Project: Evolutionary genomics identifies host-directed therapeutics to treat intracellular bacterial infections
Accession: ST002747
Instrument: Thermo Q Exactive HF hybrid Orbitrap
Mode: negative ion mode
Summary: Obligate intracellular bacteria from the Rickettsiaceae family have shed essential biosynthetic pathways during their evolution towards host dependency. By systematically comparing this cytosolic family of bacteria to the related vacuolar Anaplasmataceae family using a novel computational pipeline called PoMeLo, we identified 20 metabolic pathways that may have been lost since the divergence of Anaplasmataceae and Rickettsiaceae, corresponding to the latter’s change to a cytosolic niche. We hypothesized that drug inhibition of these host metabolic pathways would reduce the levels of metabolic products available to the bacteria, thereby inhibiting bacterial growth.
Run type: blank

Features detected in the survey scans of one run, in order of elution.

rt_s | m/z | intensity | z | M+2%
535 | 390.001 | 7.2e4 | - | -
535 | 482.333 | 6.9e4 | - | -
535 | 447.273 | 7.1e4 | - | -
536 | 766.380 | 6.9e4 | - | -
536 | 759.761 | 9.3e4 | - | -
536 | 393.374 | 7.9e4 | - | -
536 | 757.669 | 1.6e5 | 1 | -
536 | 759.629 | 1.1e5 | - | -
536 | 708.528 | 1.0e5 | - | -
536 | 832.569 | 6.8e4 | - | -
537 | 754.694 | 7.3e4 | - | -
537 | 821.644 | 8.8e4 | - | -
537 | 725.643 | 7.3e4 | - | -
538 | 301.787 | 7.4e4 | - | -
538 | 848.631 | 6.8e4 | - | -
538 | 787.680 | 8.7e4 | - | -
538 | 473.242 | 7.2e4 | - | -
539 | 623.574 | 7.2e4 | - | -
540 | 754.552 | 7.1e4 | - | -
540 | 638.509 | 8.6e4 | - | -
541 | 706.569 | 7.4e4 | - | -
541 | 796.599 | 1.0e5 | - | -
541 | 388.279 | 7.7e4 | - | -
543 | 786.476 | 9.6e4 | - | -
544 | 467.305 | 8.2e4 | - | -
544 | 863.487 | 2.5e5 | - | -
545 | 301.794 | 2.1e5 | - | -
545 | 864.491 | 9.7e4 | - | -
545 | 493.359 | 8.2e4 | - | -
547 | 301.791 | 1.6e5 | - | -
547 | 892.684 | 7.0e4 | - | -
547 | 1399.966 | 7.0e4 | - | -
547 | 706.558 | 7.0e4 | - | -
547 | 802.608 | 8.2e4 | - | -
547 | 897.474 | 7.2e4 | - | -
547 | 350.126 | 6.9e4 | - | -
548 | 510.350 | 9.1e4 | - | -
548 | 831.566 | 1.2e5 | - | -
548 | 301.795 | 1.0e5 | - | -
548 | 586.328 | 9.3e4 | - | -
549 | 440.310 | 1.1e5 | - | -
549 | 443.338 | 9.1e4 | - | -
549 | 919.604 | 8.1e4 | - | -
549 | 663.521 | 8.0e4 | - | -
549 | 298.156 | 8.7e4 | - | -
550 | 366.993 | 7.1e4 | - | -
550 | 599.523 | 1.2e5 | - | -
551 | 727.659 | 8.8e4 | - | -
551 | 941.500 | 9.0e4 | - | -
551 | 404.310 | 6.8e4 | - | -
551 | 938.706 | 7.9e4 | - | -
551 | 755.548 | 7.2e4 | - | -
551 | 779.596 | 7.5e4 | - | -
551 | 439.284 | 7.1e4 | - | -
552 | 638.509 | 7.5e4 | - | -
552 | 407.283 | 6.9e4 | - | -
553 | 467.305 | 8.3e4 | - | -
553 | 801.696 | 9.1e4 | - | -
553 | 377.287 | 7.9e4 | - | -
553 | 475.175 | 7.8e4 | - | -
554 | 517.300 | 7.3e4 | - | -
554 | 829.428 | 1.2e5 | - | -
554 | 953.438 | 9.6e4 | - | -
554 | 771.684 | 8.4e4 | - | -
554 | 328.169 | 7.0e4 | - | -
554 | 301.796 | 1.3e5 | - | -
554 | 397.226 | 1.2e5 | - | -
554 | 875.487 | 1.1e5 | - | -
554 | 421.203 | 7.5e4 | - | -
554 | 305.239 | 7.4e4 | - | -
554 | 627.521 | 7.4e4 | - | -
555 | 777.594 | 2.6e5 | - | -
555 | 833.458 | 2.1e5 | 1 | -
555 | 394.287 | 7.2e4 | - | -
555 | 763.578 | 1.2e5 | - | -
555 | 328.236 | 9.5e4 | - | -
555 | 441.323 | 8.9e4 | - | -
555 | 482.333 | 8.1e4 | - | -
555 | 760.619 | 7.4e4 | - | -
555 | 388.279 | 6.9e4 | - | -
556 | 301.788 | 2.8e5 | - | -
556 | 952.438 | 2.2e5 | - | -
556 | 705.560 | 1.6e5 | - | -
556 | 753.549 | 1.4e5 | - | -
556 | 933.728 | 8.3e4 | - | -
556 | 439.284 | 7.5e4 | - | -
556 | 874.483 | 2.3e5 | - | -
556 | 289.087 | 8.4e4 | - | -
556 | 377.259 | 8.0e4 | - | -
556 | 623.574 | 7.0e4 | - | -
556 | 930.467 | 9.6e4 | - | -
556 | 759.618 | 8.8e4 | - | -
557 | 739.659 | 9.8e4 | - | -
557 | 717.571 | 7.9e4 | - | -
557 | 361.126 | 7.7e4 | - | -
557 | 307.078 | 7.1e4 | - | -
557 | 627.552 | 8.8e4 | - | -
557 | 311.223 | 7.0e4 | - | -
557 | 350.126 | 8.5e4 | - | -
557 | 560.350 | 8.5e4 | - | -
558 | 778.596 | 1.6e5 | - | -
558 | 284.990 | 8.0e4 | - | -
559 | 971.645 | 9.5e4 | - | -
559 | 285.271 | 8.1e4 | - | -
560 | 619.463 | 7.4e4 | - | -
560 | 295.264 | 7.1e4 | - | -
560 | 801.606 | 1.2e5 | - | -
560 | 794.410 | 8.5e4 | - | -
561 | 779.596 | 8.5e4 | - | -
561 | 668.557 | 8.4e4 | - | -
562 | 867.463 | 8.1e4 | - | -
563 | 301.786 | 8.8e4 | - | -
563 | 461.160 | 7.2e4 | - | -
563 | 688.555 | 7.7e4 | - | -
563 | 516.406 | 7.5e4 | - | -
563 | 284.990 | 7.3e4 | - | -
563 | 877.558 | 7.1e4 | - | -
564 | 832.569 | 8.4e4 | - | -
564 | 938.704 | 7.1e4 | - | -
565 | 850.640 | 7.6e4 | - | -
565 | 754.552 | 7.5e4 | - | -
565 | 802.607 | 7.1e4 | - | -
566 | 672.417 | 1.0e5 | - | -
566 | 443.338 | 9.5e4 | - | -
566 | 301.793 | 2.5e5 | - | -
567 | 877.665 | 7.9e4 | - | -
567 | 528.451 | 7.1e4 | - | -
568 | 741.675 | 1.3e5 | 1 | -
568 | 421.203 | 8.1e4 | - | -
568 | 394.287 | 9.1e4 | - | -
568 | 916.695 | 7.4e4 | - | -
568 | 520.409 | 7.0e4 | - | -
569 | 705.562 | 1.7e5 | 1 | -
569 | 802.608 | 7.1e4 | - | -
569 | 675.521 | 8.3e4 | - | -
569 | 381.374 | 7.1e4 | - | -
569 | 301.788 | 2.4e5 | - | -
569 | 785.700 | 1.7e5 | 1 | -
570 | 781.571 | 2.7e5 | - | -
570 | 517.300 | 7.1e4 | - | -
570 | 801.809 | 7.0e4 | - | -
571 | 764.581 | 8.1e4 | - | -
571 | 782.726 | 7.5e4 | 1 | -
571 | 782.570 | 1.2e5 | - | -
571 | 638.509 | 7.6e4 | - | -
572 | 688.554 | 7.9e4 | - | -
572 | 348.966 | 7.7e4 | - | -
572 | 412.123 | 7.1e4 | - | -
572 | 301.217 | 8.2e4 | - | -
573 | 407.283 | 7.8e4 | - | -
573 | 351.252 | 6.9e4 | - | -
573 | 441.253 | 6.9e4 | - | -
575 | 971.646 | 9.3e4 | - | -
575 | 879.609 | 6.8e4 | - | -
575 | 455.251 | 7.1e4 | - | -
576 | 891.519 | 1.0e5 | - | -
576 | 305.082 | 7.6e4 | - | -
577 | 332.270 | 8.1e4 | - | -
577 | 301.789 | 1.7e5 | - | -
577 | 473.243 | 7.3e4 | - | -
578 | 706.570 | 7.9e4 | - | -
579 | 825.620 | 7.6e4 | - | -
579 | 615.540 | 6.9e4 | - | -
580 | 636.522 | 1.2e5 | - | -
580 | 972.646 | 8.5e4 | - | -
581 | 379.280 | 1.3e5 | - | -
581 | 493.359 | 9.5e4 | - | -
581 | 920.605 | 9.2e4 | - | -
581 | 310.284 | 7.8e4 | - | -
581 | 520.409 | 7.2e4 | - | -
582 | 285.271 | 7.3e4 | - | -
583 | 663.521 | 7.5e4 | - | -
583 | 398.291 | 1.0e5 | - | -
584 | 848.632 | 9.7e4 | - | -
585 | 475.175 | 8.2e4 | - | -
585 | 799.716 | 8.1e4 | - | -
585 | 649.507 | 7.0e4 | - | -
585 | 475.407 | 8.2e4 | - | -
585 | 284.991 | 7.7e4 | - | -
585 | 516.406 | 7.5e4 | - | -
585 | 528.451 | 7.2e4 | - | -
585 | 878.667 | 7.0e4 | - | -
585 | 489.191 | 6.9e4 | - | -
585 | 390.295 | 9.4e4 | - | -
585 | 867.637 | 8.1e4 | - | -
585 | 664.553 | 7.3e4 | - | -
586 | 706.559 | 1.1e5 | - | -
586 | 619.462 | 9.0e4 | - | -
586 | 393.374 | 8.1e4 | - | -
586 | 221.004 | 6.9e4 | - | -
586 | 855.463 | 1.4e5 | - | -
586 | 701.537 | 6.8e4 | - | -
587 | 806.628 | 1.7e5 | - | -
587 | 638.509 | 7.7e4 | - | -
587 | 220.371 | 7.3e4 | - | -
587 | 879.507 | 2.2e5 | - | -
587 | 902.516 | 1.9e5 | 1 | -
587 | 857.459 | 7.3e4 | - | -
587 | 220.376 | 7.0e4 | - | -
587 | 301.794 | 1.7e5 | - | -
587 | 861.488 | 1.2e5 | - | -
587 | 382.131 | 7.7e4 | - | -
588 | 864.488 | 3.0e5 | 1 | -
588 | 971.645 | 1.1e5 | - | -
588 | 381.374 | 8.0e4 | - | -
588 | 856.458 | 1.6e5 | - | -
588 | 747.431 | 8.2e4 | - | -
588 | 668.556 | 6.9e4 | - | -
589 | 560.350 | 8.7e4 | - | -
589 | 663.521 | 8.2e4 | - | -
589 | 285.271 | 7.6e4 | - | -
589 | 313.165 | 7.4e4 | - | -
589 | 463.309 | 7.1e4 | - | -
590 | 763.577 | 8.3e4 | - | -
590 | 586.328 | 8.2e4 | - | -
590 | 289.087 | 7.9e4 | - | -
590 | 295.264 | 6.8e4 | - | -
590 | 370.244 | 7.4e4 | - | -
590 | 305.082 | 7.1e4 | - | -
591 | 223.984 | 6.8e4 | - | -
591 | 467.305 | 1.0e5 | - | -
592 | 517.300 | 9.6e4 | - | -
592 | 623.574 | 7.1e4 | - | -
593 | 455.251 | 6.9e4 | - | -
593 | 873.612 | 1.5e5 | - | -
593 | 447.272 | 8.4e4 | - | -
593 | 834.503 | 1.2e5 | - | -
594 | 383.175 | 6.9e4 | - | -
594 | 373.260 | 9.3e4 | - | -
594 | 805.625 | 2.1e5 | - | -
594 | 461.160 | 7.2e4 | - | -
594 | 473.242 | 7.9e4 | - | -
594 | 325.017 | 6.8e4 | - | -
595 | 972.646 | 8.2e4 | - | -
595 | 307.078 | 7.7e4 | - | -
595 | 760.621 | 7.5e4 | - | -
595 | 230.049 | 7.6e4 | - | -
596 | 655.548 | 7.9e4 | - | -
596 | 441.253 | 7.3e4 | - | -
596 | 844.655 | 1.4e5 | - | -
596 | 769.706 | 1.2e5 | - | -
597 | 759.619 | 1.1e5 | - | -
597 | 801.605 | 7.9e4 | - | -
597 | 535.546 | 2.7e5 | 1 | -
597 | 439.284 | 7.7e4 | - | -
597 | 678.541 | 7.8e4 | - | -
598 | 991.644 | 7.9e4 | - | -
598 | 407.284 | 7.8e4 | - | -
599 | 843.652 | 2.1e5 | - | -
599 | 848.631 | 9.8e4 | - | -
599 | 706.570 | 9.2e4 | - | -
599 | 945.651 | 9.1e4 | - | -
599 | 361.126 | 7.6e4 | - | -
599 | 672.417 | 7.4e4 | - | -
599 | 381.374 | 8.0e4 | - | -
599 | 301.793 | 2.8e5 | - | -
599 | 824.618 | 2.6e5 | - | -
599 | 708.529 | 1.1e5 | - | -
599 | 483.328 | 8.6e4 | - | -
599 | 223.984 | 7.5e4 | - | -
600 | 919.604 | 1.5e5 | 1 | 45
600 | 814.736 | 9.1e4 | - | -
600 | 348.966 | 7.9e4 | - | -
600 | 295.264 | 7.6e4 | - | -
600 | 586.328 | 7.6e4 | - | -
600 | 664.554 | 8.0e4 | - | -
601 | 796.599 | 1.4e5 | - | -
601 | 813.733 | 1.1e5 | - | -
601 | 968.671 | 7.9e4 | - | -
601 | 627.522 | 7.2e4 | - | -
602 | 528.451 | 6.9e4 | - | -
602 | 893.684 | 7.9e4 | - | -
603 | 763.579 | 7.6e4 | - | -
603 | 874.615 | 1.2e5 | - | -
603 | 753.549 | 8.3e4 | - | -
603 | 498.308 | 7.8e4 | - | -
603 | 407.283 | 7.8e4 | - | -
604 | 301.788 | 2.1e5 | - | -
604 | 393.374 | 1.0e5 | - | -
604 | 747.431 | 7.4e4 | - | -
605 | 668.557 | 6.8e4 | - | -
605 | 678.541 | 7.2e4 | - | -
606 | 845.654 | 7.5e4 | - | -
607 | 795.597 | 2.2e5 | - | -
607 | 383.175 | 8.0e4 | - | -
607 | 634.506 | 1.2e5 | - | -
607 | 797.596 | 1.1e5 | - | -
607 | 897.658 | 7.5e4 | - | -
608 | 382.131 | 7.5e4 | - | -
608 | 528.451 | 7.4e4 | - | -
608 | 821.644 | 1.6e5 | - | -
608 | 361.126 | 8.2e4 | - | -
608 | 623.574 | 8.0e4 | - | -
608 | 946.655 | 7.0e4 | - | -
609 | 426.982 | 9.3e4 | - | -
609 | 968.670 | 8.5e4 | - | -
609 | 798.597 | 7.6e4 | - | -
609 | 257.239 | 6.8e4 | - | -
609 | 388.279 | 7.6e4 | - | -
609 | 619.463 | 6.9e4 | - | -
610 | 374.274 | 1.3e5 | - | -
610 | 868.639 | 7.3e4 | - | -
610 | 599.523 | 1.1e5 | - | -
611 | 267.197 | 9.4e4 | - | -
611 | 586.328 | 8.1e4 | - | -
611 | 520.409 | 7.7e4 | - | -
611 | 916.695 | 7.6e4 | - | -
611 | 689.537 | 1.0e5 | 1 | -
611 | 394.288 | 9.1e4 | - | -
612 | 609.559 | 6.8e4 | - | -
612 | 705.561 | 1.9e5 | - | -
612 | 1004.783 | 8.7e4 | - | -
612 | 377.259 | 7.3e4 | - | -
612 | 363.327 | 7.2e4 | - | -
612 | 991.643 | 6.8e4 | - | -
613 | 897.658 | 7.3e4 | - | -
613 | 475.407 | 8.1e4 | - | -
614 | 801.605 | 8.8e4 | - | -
615 | 701.538 | 6.8e4 | - | -
615 | 1005.787 | 7.5e4 | - | -
615 | 483.328 | 8.2e4 | - | -
615 | 931.550 | 7.0e4 | - | -
616 | 353.216 | 8.1e4 | - | -
616 | 883.495 | 7.8e4 | - | -
616 | 706.561 | 7.3e4 | - | -
616 | 361.970 | 6.9e4 | - | -
616 | 375.275 | 1.4e5 | - | -
616 | 301.787 | 1.2e5 | - | -
616 | 1076.821 | 8.2e4 | - | -
617 | 493.359 | 9.8e4 | - | -
617 | 407.284 | 8.2e4 | - | -
617 | 313.165 | 7.7e4 | - | -
617 | 664.555 | 6.8e4 | - | -
617 | 906.536 | 2.1e5 | 1 | -
617 | 516.406 | 8.1e4 | - | -
617 | 678.541 | 7.9e4 | - | -
617 | 347.151 | 7.5e4 | - | -
617 | 957.740 | 7.9e4 | - | -
617 | 560.350 | 7.0e4 | - | -
618 | 882.491 | 1.5e5 | - | -
618 | 889.520 | 8.6e4 | - | -
618 | 305.082 | 8.5e4 | - | -
618 | 301.794 | 2.8e5 | - | -
618 | 892.520 | 1.6e5 | - | -
618 | 930.547 | 1.2e5 | - | -
618 | 668.556 | 8.6e4 | - | -
618 | 649.507 | 7.2e4 | - | -
618 | 508.373 | 7.0e4 | - | -
618 | 945.652 | 8.6e4 | - | -
618 | 447.273 | 7.7e4 | - | -
619 | 520.409 | 7.1e4 | - | -
619 | 295.264 | 7.0e4 | - | -
619 | 348.966 | 8.2e4 | - | -
619 | 972.647 | 8.1e4 | - | -
619 | 623.574 | 7.4e4 | - | -
620 | 797.596 | 7.5e4 | - | -
620 | 664.553 | 7.0e4 | - | -
620 | 223.984 | 6.9e4 | - | -
621 | 498.308 | 8.7e4 | - | -
621 | 638.509 | 9.0e4 | - | -
621 | 860.530 | 2.3e5 | 1 | -
621 | 285.271 | 8.1e4 | - | -
622 | 465.325 | 1.1e5 | - | -
622 | 1119.874 | 7.6e4 | - | -
622 | 844.654 | 6.9e4 | - | -
622 | 328.237 | 9.2e4 | - | -
622 | 373.260 | 8.6e4 | - | -
622 | 416.022 | 8.3e4 | - | -
622 | 977.764 | 6.8e4 | - | -
623 | 626.509 | 1.0e5 | - | -
623 | 439.284 | 8.6e4 | - | -
623 | 328.169 | 6.9e4 | - | -
623 | 627.521 | 6.8e4 | - | -
624 | 958.740 | 7.8e4 | - | -
624 | 301.789 | 1.7e5 | - | -
624 | 663.521 | 7.1e4 | - | -
625 | 520.410 | 7.8e4 | - | -
625 | 473.243 | 7.7e4 | - | -
625 | 528.451 | 7.0e4 | - | -
625 | 517.300 | 8.5e4 | - | -
625 | 383.175 | 7.8e4 | - | -
626 | 451.309 | 7.0e4 | - | -
626 | 748.433 | 7.9e4 | - | -
626 | 230.049 | 7.1e4 | - | -
627 | 869.638 | 8.0e4 | - | -
627 | 675.522 | 6.8e4 | - | -
627 | 664.554 | 8.7e4 | - | -
627 | 595.543 | 8.5e4 | - | -
628 | 587.509 | 7.7e4 | - | -
628 | 361.126 | 8.1e4 | - | -
628 | 668.557 | 7.7e4 | - | -
628 | 421.299 | 1.0e5 | - | -
629 | 919.713 | 9.3e4 | - | -
629 | 559.348 | 1.9e5 | - | -
630 | 991.643 | 9.9e4 | - | -
630 | 563.578 | 8.8e4 | - | -
630 | 706.567 | 9.9e4 | - | -
630 | 920.606 | 7.8e4 | - | -
630 | 310.284 | 7.0e4 | - | -
631 | 915.692 | 1.4e5 | - | -
